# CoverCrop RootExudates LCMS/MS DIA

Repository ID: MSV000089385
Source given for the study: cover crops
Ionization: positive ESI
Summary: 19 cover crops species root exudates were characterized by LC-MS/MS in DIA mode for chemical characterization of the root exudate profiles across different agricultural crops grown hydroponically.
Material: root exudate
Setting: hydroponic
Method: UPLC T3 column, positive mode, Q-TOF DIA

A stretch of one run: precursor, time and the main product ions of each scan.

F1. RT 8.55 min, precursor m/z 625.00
84.960  4; 88.076  13; 102.092  11; 116.107  4; 134.061  3
200.202  100; 201.047  6; 201.205  15; 207.105  3; 236.144  4
250.218  4; 279.093  6; 305.110  4; 311.128  8; 314.285  6
423.200  10; 425.215  8; 429.189  19; 430.193  4; 547.346  30
548.349  8; 621.419  48; 622.423  15; 623.424  3

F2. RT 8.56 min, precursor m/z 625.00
88.076  18; 102.092  15; 116.108  6; 200.202  100; 201.047  3
201.205  20; 279.094  3; 311.128  4; 314.284  4; 425.215  4
429.189  21; 430.193  5; 547.346  18; 548.349  5; 621.419  26
622.423  8

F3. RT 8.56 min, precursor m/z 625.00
88.076  21; 102.092  18; 116.107  7; 200.202  100; 201.050  3
201.205  14; 429.189  21; 430.193  5; 547.346  12; 548.348  3
621.419  15; 622.422  5

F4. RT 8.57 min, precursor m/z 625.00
88.076  17; 102.092  15; 116.108  6; 200.202  100; 201.205  13
219.175  3; 429.189  18; 430.192  4; 547.346  8; 621.419  9

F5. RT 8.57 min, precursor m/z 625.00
88.076  15; 102.092  13; 116.107  5; 200.201  100; 201.205  14
219.175  4; 339.194  4; 429.189  15; 430.193  3; 547.346  6
621.419  6

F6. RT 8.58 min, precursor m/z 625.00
88.076  13; 102.092  11; 116.108  4; 200.201  100; 201.206  13
219.175  3; 339.194  7; 429.189  13; 547.346  5; 621.419  5

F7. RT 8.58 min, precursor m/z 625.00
88.076  12; 102.092  10; 116.108  4; 200.202  100; 201.205  13
339.194  13; 423.200  3; 429.189  11; 547.346  5; 621.419  5

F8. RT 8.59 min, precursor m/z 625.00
88.076  11; 102.092  9; 116.107  3; 200.202  100; 201.204  11
339.194  24; 340.198  5; 423.200  4; 429.189  10; 547.347  6
621.419  5

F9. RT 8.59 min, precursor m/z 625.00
88.076  9; 102.092  7; 200.202  100; 201.205  11; 271.206  6
339.194  44; 340.197  10; 423.200  5; 429.189  9; 547.346  7
621.418  6

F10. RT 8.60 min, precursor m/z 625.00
88.076  8; 102.092  8; 145.101  6; 159.117  4; 200.202  59
201.205  9; 271.206  15; 272.210  4; 317.212  5; 339.194  100
339.380  4; 340.197  21; 341.202  3; 357.204  5; 423.200  8
425.215  5; 429.189  12; 509.238  5; 547.347  12; 548.349  3
621.419  10

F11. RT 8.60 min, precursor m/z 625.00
88.076  3; 102.092  3; 145.102  6; 159.117  5; 200.201  29
201.205  4; 243.211  3; 271.206  17; 272.209  4; 317.212  5
339.194  100; 339.380  4; 340.197  23; 357.204  11; 423.200  5
425.215  5; 429.189  10; 509.236  5; 547.346  11; 621.419  8

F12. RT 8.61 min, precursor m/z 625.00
145.102  6; 159.117  5; 200.202  13; 243.212  3; 271.206  17
272.210  4; 317.212  6; 339.194  100; 339.380  4; 340.197  22
357.204  23; 358.208  5; 425.215  5; 429.189  12; 509.237  5
547.346  9; 621.419  7

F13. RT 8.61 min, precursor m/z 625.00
145.101  6; 159.117  4; 200.201  6; 243.211  3; 250.217  3
271.207  19; 272.210  4; 317.211  7; 339.194  100; 339.380  4
340.197  22; 357.204  44; 358.208  9; 425.215  6; 429.189  19
430.192  4; 509.237  6; 547.345  10; 621.418  7

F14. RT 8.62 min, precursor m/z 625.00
84.960  3; 145.101  7; 159.117  4; 200.202  4; 201.047  3
250.218  4; 271.207  18; 272.210  4; 279.094  4; 317.212  9
339.194  100; 339.380  3; 340.197  20; 357.204  87; 358.208  17
425.215  8; 429.189  32; 430.193  7; 509.237  7; 547.346  11
621.420  10

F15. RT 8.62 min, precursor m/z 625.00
84.960  3; 145.102  4; 159.117  3; 201.047  3; 250.217  4
271.206  12; 279.094  3; 317.212  8; 339.194  62; 340.197  12
357.204  100; 357.396  3; 358.208  21; 425.215  7; 429.189  34
430.192  8; 509.237  6; 547.345  10; 621.418  8

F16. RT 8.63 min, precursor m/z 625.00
201.047  4; 250.217  5; 271.207  7; 279.094  4; 317.212  6
329.209  3; 339.193  33; 340.197  7; 357.204  100; 357.396  3
358.208  20; 425.215  8; 429.189  34; 430.192  8; 509.237  5
547.345  8; 621.419  7

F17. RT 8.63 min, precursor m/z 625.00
84.960  4; 201.047  5; 210.087  4; 250.217  6; 271.206  4
279.095  4; 317.212  5; 329.207  3; 335.220  3; 339.193  19
340.196  4; 343.133  4; 357.204  100; 358.207  20; 425.215  11
429.188  34; 430.192  7; 509.236  5; 547.345  8; 621.417  8

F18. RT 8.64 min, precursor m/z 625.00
84.960  5; 201.047  5; 210.087  6; 250.217  8; 262.218  4
266.191  4; 279.094  6; 317.212  5; 329.209  4; 335.221  3
337.115  3; 339.192  11; 343.133  7; 357.204  100; 358.208  20
425.216  18; 426.218  4; 429.189  36; 430.193  8; 509.237  7
547.346  10; 619.403  4; 621.419  10

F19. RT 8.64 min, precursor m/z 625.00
84.960  9; 138.066  4; 200.202  4; 201.048  11; 210.087  9
234.128  5; 250.217  12; 262.218  5; 266.190  6; 279.094  11
317.211  5; 335.222  4; 337.115  5; 339.191  9; 343.132  11
357.203  100; 358.207  19; 387.214  4; 423.201  5; 425.215  35
426.218  6; 429.189  42; 430.192  9; 493.291  5; 509.237  12
547.345  12; 619.403  7; 621.418  14

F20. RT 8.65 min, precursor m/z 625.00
84.960  20; 138.065  12; 201.047  23; 210.087  21; 234.128  15
250.217  30; 262.217  12; 266.191  12; 268.205  11; 279.094  24
337.114  13; 339.191  14; 343.132  28; 357.162  15; 357.186  49
357.203  100; 358.207  22; 423.199  13; 425.215  81; 426.219  16
429.189  81; 430.193  18; 493.294  11; 509.236  34; 511.252  17
547.346  22; 619.402  17; 621.418  30

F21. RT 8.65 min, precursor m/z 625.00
84.960  22; 105.034  18; 173.060  24; 201.047  28; 210.087  20
234.128  20; 250.217  32; 262.217  15; 266.191  14; 279.094  32
337.115  18; 339.188  18; 343.133  33; 357.167  75; 357.183  68
357.206  39; 358.171  19; 423.200  20; 425.215  93; 426.218  19
429.189  100; 430.192  22; 493.292  15; 509.236  47; 511.252  45
547.344  23; 619.402  27; 621.418  30

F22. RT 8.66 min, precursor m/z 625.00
84.960  14; 105.034  13; 144.139  7; 173.059  18; 201.047  16
210.087  11; 234.129  13; 250.216  19; 262.217  9; 268.207  9
279.094  18; 337.115  8; 343.132  20; 357.169  100; 357.207  11
358.173  20; 423.200  13; 425.215  48; 426.218  10; 429.189  70
430.193  17; 509.237  23; 511.251  57; 512.255  14; 547.346  10
554.095  8; 619.402  16; 621.418  17

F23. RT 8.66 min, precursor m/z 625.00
84.960  12; 105.034  13; 144.138  12; 173.060  18; 201.047  12
210.087  9; 234.128  11; 250.217  17; 262.216  9; 268.207  8
279.094  14; 313.179  8; 337.115  9; 343.132  17; 357.168  100
358.171  19; 423.199  13; 425.215  37; 426.219  8; 429.189  72
430.192  17; 509.236  17; 511.252  85; 512.255  21; 547.344  8
554.096  10; 619.402  17; 621.417  14

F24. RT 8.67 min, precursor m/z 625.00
84.960  9; 105.034  9; 144.139  16; 173.060  14; 201.047  11
210.087  6; 234.128  6; 250.217  13; 254.113  6; 262.217  7
268.206  6; 279.094  12; 313.181  8; 337.115  6; 343.131  12
357.168  75; 358.172  15; 423.199  10; 425.215  23; 429.189  61
430.193  14; 509.237  10; 511.252  100; 512.255  26; 554.096  8
556.094  6; 619.401  13; 621.417  10

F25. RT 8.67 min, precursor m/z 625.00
84.960  7; 105.034  7; 144.139  17; 173.060  9; 201.047  8
210.087  4; 239.089  4; 250.217  10; 254.113  4; 262.217  5
268.206  5; 279.094  8; 313.180  8; 337.115  5; 343.133  10
357.168  46; 358.171  9; 423.200  9; 425.215  17; 429.189  44
430.193  10; 509.237  5; 511.252  100; 512.255  25; 513.259  4
554.096  6; 619.403  11; 621.418  7

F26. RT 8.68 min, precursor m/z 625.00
84.960  5; 105.034  5; 144.139  16; 173.059  5; 201.047  7
226.217  4; 250.217  9; 262.217  4; 268.207  5; 279.094  8
305.175  4; 313.180  8; 337.115  5; 343.132  9; 357.168  28
358.171  5; 365.195  4; 423.199  8; 425.215  14; 429.188  33
430.192  7; 509.237  4; 511.252  100; 512.255  25; 513.260  5
554.097  4; 619.403  10; 621.417  6

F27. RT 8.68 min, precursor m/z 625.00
84.960  5; 144.139  13; 201.047  7; 210.087  3; 226.217  3
250.217  9; 254.113  4; 262.217  5; 268.206  4; 279.094  7
282.222  4; 305.174  4; 313.181  8; 337.115  5; 343.131  9
357.168  15; 365.197  4; 374.343  6; 423.199  8; 425.215  12
429.189  22; 430.193  5; 511.252  100; 512.255  25; 513.257  5
527.228  3; 619.403  10; 621.417  6

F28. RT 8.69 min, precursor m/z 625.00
84.960  6; 144.139  10; 201.047  7; 210.087  4; 250.216  8
254.112  4; 262.217  4; 268.207  4; 279.093  7; 282.223  4
305.176  4; 313.180  7; 337.114  5; 343.131  9; 357.167  7
365.196  4; 374.342  9; 423.200  7; 425.215  12; 429.189  15
430.192  3; 511.251  100; 512.255  24; 513.259  5; 527.226  3
619.403  11; 620.405  3; 621.416  6

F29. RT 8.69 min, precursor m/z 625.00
84.960  6; 144.138  6; 201.047  6; 210.087  5; 250.217  10
262.217  5; 268.205  4; 279.093  7; 282.222  4; 305.176  4
313.181  6; 337.115  6; 339.193  5; 343.132  9; 365.197  5
374.342  10; 423.199  6; 425.214  13; 429.188  11; 470.180  3
509.237  3; 511.251  100; 512.255  25; 513.258  4; 527.225  3
619.402  10; 620.406  3; 621.417  6

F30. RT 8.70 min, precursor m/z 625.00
84.960  6; 152.068  3; 201.047  7; 210.087  4; 225.074  3
250.217  9; 254.113  3; 262.217  4; 268.205  5; 279.094  7
282.223  3; 298.347  4; 305.175  4; 313.180  4; 337.116  6
339.194  7; 343.132  8; 365.195  4; 374.343  9; 423.199  4
425.215  12; 429.189  7; 511.252  100; 512.255  24; 513.259  5
619.403  11; 620.405  3; 621.417  6

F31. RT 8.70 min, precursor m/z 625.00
84.960  6; 152.069  4; 201.047  7; 210.088  5; 250.217  10
262.217  5; 268.206  5; 279.094  7; 282.222  4; 298.347  7
305.176  4; 313.181  4; 337.115  6; 339.194  10; 343.132  8
365.196  4; 374.343  6; 423.201  3; 425.215  11; 429.189  8
472.194  3; 511.252  100; 512.256  26; 513.258  5; 554.097  4
619.403  13; 620.407  4; 621.416  6

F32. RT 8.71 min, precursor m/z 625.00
84.960  6; 201.047  7; 210.086  4; 225.074  4; 250.217  12
262.217  6; 268.206  4; 279.094  8; 282.222  4; 298.346  10
299.219  3; 305.175  3; 325.127  4; 337.115  5; 339.193  10
343.133  8; 365.196  4; 425.215  10; 429.189  10; 472.195  3
511.252  100; 512.255  25; 513.258  4; 554.096  7; 556.094  5
619.402  14; 620.407  4; 621.418  7

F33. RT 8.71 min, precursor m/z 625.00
84.960  6; 152.069  4; 201.047  7; 225.075  3; 250.217  13
262.217  6; 268.206  5; 279.094  8; 282.221  4; 298.348  10
299.219  5; 325.127  5; 337.116  4; 339.193  10; 343.133  7
365.196  4; 425.214  9; 429.189  12; 472.195  4; 511.252  100
512.255  24; 513.259  5; 554.096  11; 556.093  7; 556.267  4
619.402  14; 620.406  4; 621.417  7

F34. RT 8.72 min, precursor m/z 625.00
84.960  6; 201.047  7; 250.217  13; 262.217  7; 268.207  4
276.098  4; 279.094  8; 282.222  5; 298.347  7; 299.218  5
305.173  4; 325.126  5; 339.194  8; 343.133  6; 365.197  4
425.216  8; 429.189  13; 511.252  100; 512.255  25; 513.258  5
527.225  3; 545.331  3; 554.096  11; 556.094  8; 556.268  10
619.403  14; 620.406  5; 621.418  6

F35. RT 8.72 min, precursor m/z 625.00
84.960  7; 201.047  7; 250.217  13; 262.217  6; 276.097  4
279.093  7; 282.223  4; 298.348  4; 299.220  4; 305.175  4
325.126  4; 339.193  4; 343.131  4; 365.196  4; 425.214  6
429.189  10; 511.252  100; 512.255  24; 513.259  4; 545.328  3
554.096  10; 556.094  6; 556.268  14; 557.272  5; 619.401  12
620.406  4; 621.416  5

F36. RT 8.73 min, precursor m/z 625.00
84.960  7; 201.047  7; 250.217  13; 262.217  6; 276.097  4
279.094  8; 282.222  3; 305.173  3; 319.225  3; 325.125  3
341.210  3; 365.195  4; 413.193  3; 425.214  5; 429.190  8
509.237  4; 511.251  100; 512.256  26; 513.258  5; 527.227  3
545.329  4; 554.097  8; 556.093  5; 556.267  17; 557.271  5
619.401  12; 620.405  4; 621.416  5

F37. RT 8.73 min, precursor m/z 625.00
84.959  6; 201.047  7; 250.161  3; 250.217  13; 262.217  7
266.113  3; 276.097  4; 279.094  8; 282.222  4; 305.176  4
325.127  3; 365.196  4; 413.193  5; 425.216  5; 429.189  6
509.235  5; 511.251  100; 512.255  25; 513.259  5; 545.331  5
554.096  6; 556.094  5; 556.268  18; 557.269  6; 619.402  12
620.406  4; 621.415  5

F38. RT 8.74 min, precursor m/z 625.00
84.960  7; 201.047  8; 250.160  4; 250.217  14; 262.217  8
266.113  4; 276.097  5; 279.094  9; 282.221  4; 305.175  3
325.127  3; 341.209  4; 365.195  4; 413.193  6; 425.215  5
429.189  5; 509.237  8; 511.251  100; 512.255  24; 513.254  4
545.331  6; 554.095  6; 556.093  4; 556.268  19; 557.271  6
619.402  13; 620.406  4; 621.417  5

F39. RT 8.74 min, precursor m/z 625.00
84.960  9; 91.055  4; 201.047  9; 250.158  5; 250.217  18
262.216  9; 266.113  5; 276.097  6; 279.094  11; 282.222  5
291.190  4; 319.225  4; 341.210  4; 375.171  7; 413.194  8
425.215  6; 429.189  4; 509.237  11; 511.251  100; 512.255  25
513.257  5; 545.328  9; 554.097  6; 556.267  16; 557.270  5
619.402  15; 620.405  4; 621.418  6

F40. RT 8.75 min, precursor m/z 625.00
84.960  12; 91.055  6; 105.071  5; 201.047  13; 250.160  6
250.217  22; 262.217  13; 266.114  7; 276.097  11; 279.094  16
282.223  7; 319.224  5; 321.242  6; 375.170  17; 377.168  6
413.193  10; 425.214  9; 509.237  15; 511.252  100; 512.255  24
513.258  5; 545.329  13; 547.346  5; 554.096  5; 556.267  10
619.402  18; 620.407  7; 621.416  7

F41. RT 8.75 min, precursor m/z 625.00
84.960  16; 91.055  6; 152.067  7; 201.047  19; 210.088  7
250.160  11; 250.218  30; 262.217  18; 266.113  8; 276.097  14
279.093  21; 282.222  10; 319.225  8; 321.241  7; 375.170  34
376.173  6; 377.169  12; 413.194  9; 425.215  12; 509.236  19
511.252  100; 512.255  25; 545.330  16; 547.346  7; 556.266  7
619.403  24; 620.405  7; 621.416  8

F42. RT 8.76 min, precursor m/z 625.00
84.960  17; 152.066  8; 187.112  8; 201.047  22; 236.143  9
250.160  9; 250.217  31; 262.217  19; 266.111  7; 276.097  17
279.094  21; 282.222  12; 301.077  7; 319.224  9; 321.240  8
357.166  14; 375.170  49; 376.173  8; 377.167  13; 413.193  8
425.215  12; 509.236  18; 511.252  100; 512.254  25; 545.328  17
619.403  22; 620.406  7; 621.416  8

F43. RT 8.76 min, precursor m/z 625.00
84.960  14; 187.112  11; 201.047  17; 207.105  8; 236.145  11
250.160  6; 250.217  26; 262.218  17; 266.112  6; 276.097  16
279.094  17; 282.222  12; 301.077  6; 319.225  7; 357.167  25
373.236  7; 375.170  37; 376.174  8; 377.168  14; 425.215  10
429.190  7; 509.236  14; 511.252  100; 512.255  22; 545.330  15
619.402  18; 620.407  6; 621.418  6

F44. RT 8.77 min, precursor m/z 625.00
84.960  13; 91.055  5; 187.112  15; 201.048  15; 207.104  7
236.143  10; 250.217  22; 262.217  13; 266.113  6; 276.096  13
279.094  15; 282.222  9; 315.196  6; 319.224  6; 321.240  5
357.168  39; 358.172  7; 373.235  11; 375.169  26; 377.169  9
425.215  8; 429.189  7; 509.239  12; 511.252  100; 512.255  24
513.259  5; 545.329  12; 619.402  13

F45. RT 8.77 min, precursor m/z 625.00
84.960  11; 109.102  5; 147.045  5; 173.059  6; 187.112  16
201.047  13; 207.105  7; 236.144  10; 250.216  20; 262.217  12
276.097  12; 279.094  13; 282.221  7; 315.196  7; 319.224  6
357.167  47; 358.171  10; 373.235  15; 375.170  16; 377.168  6
425.215  6; 429.189  7; 509.235  10; 511.252  100; 512.255  25
513.261  5; 545.330  11; 619.403  11

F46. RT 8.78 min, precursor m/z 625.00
84.960  11; 109.101  6; 147.044  6; 173.059  5; 187.112  17
201.046  12; 207.104  8; 236.144  11; 250.217  20; 262.217  15
271.170  7; 276.097  12; 279.095  15; 282.222  8; 315.195  8
319.224  6; 357.168  57; 358.171  11; 373.234  17; 375.170  9
429.188  8; 479.277  8; 509.236  12; 511.252  100; 512.255  26
545.329  9; 591.371  5; 619.402  10

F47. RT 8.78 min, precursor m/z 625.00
84.960  13; 105.034  7; 147.045  8; 173.060  8; 187.112  16
201.047  16; 207.105  9; 236.144  12; 250.217  24; 262.217  18
276.097  17; 279.094  18; 282.222  8; 312.197  8; 315.195  8
357.168  71; 358.172  14; 373.235  24; 429.188  9; 454.220  9
479.278  10; 481.329  9; 509.236  18; 511.252  100; 512.256  25
545.329  10; 591.371  7; 619.400  10

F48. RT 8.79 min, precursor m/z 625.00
84.960  19; 165.071  10; 187.112  15; 201.047  23; 207.106  12
236.143  13; 250.217  34; 262.217  24; 276.097  20; 279.094  23
282.222  10; 319.225  11; 343.131  17; 357.167  70; 358.170  14
373.235  28; 429.188  13; 454.220  16; 470.179  12; 479.277  14
481.327  15; 509.236  30; 511.251  100; 512.255  24; 545.329  12
591.371  13; 611.318  10; 619.401  12

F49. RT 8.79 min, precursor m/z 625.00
84.960  25; 165.070  18; 187.112  13; 201.047  30; 207.106  13
236.144  14; 250.217  44; 262.217  33; 276.097  27; 279.093  30
319.224  14; 325.126  13; 337.116  20; 343.132  32; 357.168  65
358.173  13; 373.236  25; 429.190  20; 454.219  26; 470.180  21
479.278  17; 481.328  21; 509.236  39; 511.252  100; 512.255  24
545.330  16; 591.373  20; 619.400  14

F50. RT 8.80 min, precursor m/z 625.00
84.960  31; 165.070  22; 201.047  39; 236.144  14; 250.217  56
262.216  46; 268.206  17; 276.097  39; 279.094  41; 319.226  17
325.127  15; 327.193  19; 337.114  34; 343.132  52; 357.168  62
367.244  18; 373.235  20; 413.195  19; 429.188  21; 454.220  28
470.179  30; 481.330  19; 509.236  45; 511.252  100; 512.257  21
545.330  16; 591.372  29; 619.403  14

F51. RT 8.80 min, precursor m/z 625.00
84.960  30; 91.055  13; 165.069  21; 201.047  37; 250.216  56
261.074  13; 262.216  44; 268.207  19; 276.097  36; 279.094  38
282.222  15; 319.225  16; 325.127  14; 327.193  20; 337.115  35
343.131  59; 357.167  57; 367.245  16; 413.194  20; 429.189  18
454.219  19; 470.180  24; 481.329  14; 509.237  45; 511.251  100
512.255  27; 545.329  13; 591.372  29
